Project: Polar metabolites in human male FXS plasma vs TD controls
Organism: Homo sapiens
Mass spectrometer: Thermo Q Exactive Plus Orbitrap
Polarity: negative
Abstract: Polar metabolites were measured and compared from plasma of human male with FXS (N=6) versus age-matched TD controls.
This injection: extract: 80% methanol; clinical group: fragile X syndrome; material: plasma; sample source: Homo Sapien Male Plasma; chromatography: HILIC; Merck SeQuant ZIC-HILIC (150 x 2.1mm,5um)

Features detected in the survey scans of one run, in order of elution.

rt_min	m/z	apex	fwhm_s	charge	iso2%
3.85	155.070	1.2e5	12	-	-
3.87	408.062	9.9e4	10	1	-
3.90	225.089	4.2e5	40	-	-
3.90	89.013	3.8e5	6	-	-
3.90	119.060	3.3e5	7	-	-
3.90	120.019	3.1e5	6	-	-
3.90	158.071	3.0e5	24	-	-
3.90	155.035	2.8e5	6	-	-
3.90	169.051	2.7e5	6	-	-
3.90	239.105	2.4e5	4	-	-
3.90	147.030	2.4e5	7	-	-
3.90	199.061	2.3e5	7	-	-
3.90	142.040	2.3e5	6	-	-
3.90	203.057	2.1e5	6	-	-
3.90	229.084	1.8e5	4	-	-
3.90	151.061	1.8e5	33	-	-
3.90	213.078	1.7e5	6	-	-
3.90	172.070	1.7e5	24	-	-
3.90	223.073	1.7e5	4	-	-
3.90	158.054	1.7e5	6	-	-
3.90	257.116	1.6e5	4	-	-
3.90	187.073	1.5e5	6	-	-
3.90	251.105	1.4e5	4	-	-
3.90	197.082	1.4e5	6	-	-
3.90	201.089	1.4e5	7	-	-
3.90	189.041	1.2e5	30	-	-
3.90	217.072	1.2e5	45	-	-
3.90	170.046	1.2e5	40	-	-
3.90	294.112	1.2e5	4	-	-
3.90	149.054	1.2e5	16	-	-
3.90	144.019	1.1e5	16	-	-
3.90	278.116	1.1e5	3	-	-
3.90	249.089	1.1e5	4	-	-
3.90	190.061	1.0e5	6	-	-
3.90	222.078	1.0e5	8	-	-
3.90	135.038	1.0e5	16	-	-
3.90	257.078	9.8e4	22	-	-
3.90	218.104	9.2e4	6	-	-
3.90	282.111	9.2e4	7	-	-
3.90	239.068	9.1e4	4	-	-
3.90	137.023	8.8e4	13	-	-
3.90	175.025	8.6e4	6	-	-
3.90	231.100	8.4e4	5	-	-
3.90	162.041	8.2e4	10	-	-
3.90	136.014	8.1e4	6	-	-
3.90	160.070	8.1e4	6	-	-
3.90	221.068	8.0e4	4	-	-
3.90	238.084	7.5e4	13	-	-
3.90	89.036	7.4e4	27	-	-
3.90	378.032	7.1e4	17	1	-
3.94	165.041	8.2e5	24	-	-
3.94	136.990	4.0e5	17	-	-
3.94	179.034	1.8e5	20	-	-
3.94	194.939	1.5e5	59	-	-
3.94	164.034	1.1e5	39	-	-
3.94	186.055	6.8e4	12	-	-
3.99	310.902	2.3e5	46	-	-
3.99	210.931	1.2e5	66	-	-
3.99	272.883	1.0e5	117	-	-
3.99	107.049	9.1e4	26	-	-
3.99	142.065	8.2e4	19	-	-
3.99	168.049	7.5e4	13	-	-
3.99	294.888	6.8e4	20	-	-
4.02	94.040	1.4e5	24	-	-
4.02	96.044	8.8e4	47	-	-
4.02	207.088	8.4e4	9	-	-
4.04	79.956	1.3e5	7	-	-
4.04	153.030	1.3e5	68	-	-
4.04	203.997	1.3e5	14	-	-
4.06	222.991	3.1e5	13	1	-
4.06	241.144	8.2e4	54	-	-
4.09	104.042	1.3e5	19	-	-
4.09	103.998	9.7e4	108	-	-
4.09	167.045	8.5e4	30	-	-
4.09	146.046	8.0e4	14	-	-
4.09	187.081	8.0e4	10	-	-
4.11	94.003	3.6e5	20	-	-
4.11	76.003	3.4e5	17	-	-
4.11	97.003	1.7e5	17	-	-
4.11	140.045	1.5e5	16	-	-
4.11	137.046	1.5e5	10	-	-
4.11	84.027	1.4e5	45	-	-
4.11	136.998	1.3e5	141	-	-
4.11	117.045	1.2e5	26	-	-
4.11	79.029	1.2e5	24	-	-
4.11	218.068	1.2e5	30	-	-
4.11	123.030	1.1e5	16	-	-
4.11	187.073	1.1e5	13	-	-
4.11	149.054	1.1e5	9	-	-
4.11	123.066	9.7e4	16	-	-
4.11	160.070	9.3e4	14	-	-
4.11	165.066	9.0e4	39	-	-
4.11	149.082	7.6e4	9	-	-
4.11	135.038	7.2e4	14	-	-
4.12	227.997	9.8e4	11	-	-
4.14	136.014	1.1e5	32	-	-
4.14	185.092	9.0e4	23	-	-
4.14	137.023	7.4e4	7	-	-
4.16	215.057	7.2e4	11	-	-
4.18	144.056	6.5e5	19	-	-
4.18	173.046	4.9e5	37	-	-
4.18	135.055	2.9e5	39	-	-
4.18	122.071	1.4e5	45	-	-
4.18	212.057	1.3e5	34	-	-
4.18	155.045	1.3e5	33	-	-
4.18	115.029	1.3e5	13	-	-
4.18	190.061	1.1e5	23	-	-
4.18	180.077	1.1e5	33	-	-
4.18	192.077	7.7e4	17	-	-
4.18	215.068	6.8e4	7	-	-
4.18	228.052	6.6e4	33	-	-
4.21	146.071	5.6e5	50	-	-
4.21	164.046	2.7e5	37	-	-
4.21	204.088	1.9e5	19	-	-
4.21	147.055	1.2e5	23	-	-
4.21	144.019	1.0e5	16	-	-
4.21	119.043	9.7e4	32	-	-
4.21	264.100	9.7e4	17	-	-
4.21	186.041	8.6e4	17	-	-
4.21	149.071	8.3e4	16	-	-
4.21	170.071	7.6e4	7	-	-
4.21	89.036	7.3e4	34	-	-
4.21	181.051	7.1e4	7	-	-
4.21	226.084	6.7e4	6	-	-
4.23	168.049	7.5e4	13	-	-
4.23	208.062	7.3e4	20	-	-
4.23	154.061	6.9e4	6	-	-
4.23	156.066	6.7e4	24	-	-
4.24	394.067	7.6e5	20	-	-
4.24	472.044	4.8e5	20	-	-
4.24	441.210	4.6e5	15	-	-
4.24	239.140	2.3e5	199	-	-
4.26	92.974	6.8e5	14	-	-
4.26	132.011	3.9e5	16	-	-
4.26	94.971	3.2e5	14	-	-
4.26	260.094	1.7e5	23	-	-
4.26	189.033	1.7e5	17	-	-
4.26	199.097	8.3e4	14	-	-
4.26	141.091	7.3e4	10	-	-
4.28	463.192	2.4e5	17	-	-
4.28	395.068	1.5e5	17	-	-
4.28	396.062	9.9e4	20	-	-
4.28	442.213	9.1e4	16	-	-
4.28	154.086	7.8e4	49	-	-
4.28	170.081	7.7e4	7	-	-
4.28	222.097	7.9e5	21	-	-
4.30	79.956	1.6e5	29	-	-
4.30	220.112	9.9e4	4	-	-
4.31	305.978	1.2e5	14	-	-
4.33	212.094	2.6e5	36	-	-
4.33	148.062	1.6e5	33	-	-
4.33	172.070	1.3e5	16	-	-
4.33	267.100	1.2e5	3	-	-
4.33	207.088	1.1e5	50	-	-
4.33	144.019	9.4e4	11	-	-
4.33	112.970	9.3e4	13	-	-
4.33	219.088	9.0e4	27	-	-
4.33	303.072	8.9e4	23	-	-
4.33	187.098	8.3e4	46	-	-
4.33	187.081	8.2e4	6	-	-
4.33	146.046	8.0e4	11	-	-
4.33	122.054	7.9e4	6	-	-
4.33	215.104	6.8e4	23	-	-
4.33	84.044	6.7e4	9	-	-
4.33	431.189	9.7e4	28	1	-
4.35	155.001	7.2e5	14	-	-
4.35	220.090	1.1e5	14	-	-
4.35	473.045	1.0e5	23	-	-
4.35	92.032	9.7e4	17	-	-
4.35	215.093	9.5e4	20	-	-
4.35	106.036	8.8e4	11	-	-
4.35	149.054	8.4e4	16	-	-
4.35	550.022	8.3e4	22	-	-
4.35	127.075	6.7e4	9	-	-
4.38	195.033	1.1e5	17	-	-
4.38	220.111	9.4e4	6	-	-
4.42	218.103	3.0e5	23	-	-
4.45	180.041	1.9e5	29	-	-
4.45	137.939	9.8e4	11	-	-
4.45	84.027	9.3e4	9	-	-
4.45	131.043	9.2e4	11	-	-
4.47	174.055	1.7e5	17	-	-
4.47	224.987	1.1e5	11	-	-
4.47	187.073	8.6e4	17	-	-
4.47	117.927	7.0e4	13	-	-
4.47	144.029	6.9e4	9	-	-
4.47	156.066	6.8e4	10	-	-
4.49	115.029	1.2e5	20	-	-
4.49	152.985	1.1e5	14	-	-
4.49	174.961	8.9e4	49	-	-
4.52	208.976	8.4e4	7	-	-
4.52	137.023	8.2e4	27	-	-
4.52	152.034	7.1e4	13	-	-
4.54	167.045	9.3e4	20	-	-
4.54	345.043	7.1e4	27	-	-
4.57	256.919	8.0e4	10	-	-
4.57	334.897	7.6e4	10	-	-
4.59	174.022	8.0e4	30	-	-
4.59	139.003	7.7e4	43	-	-
4.61	225.063	4.5e5	20	-	-
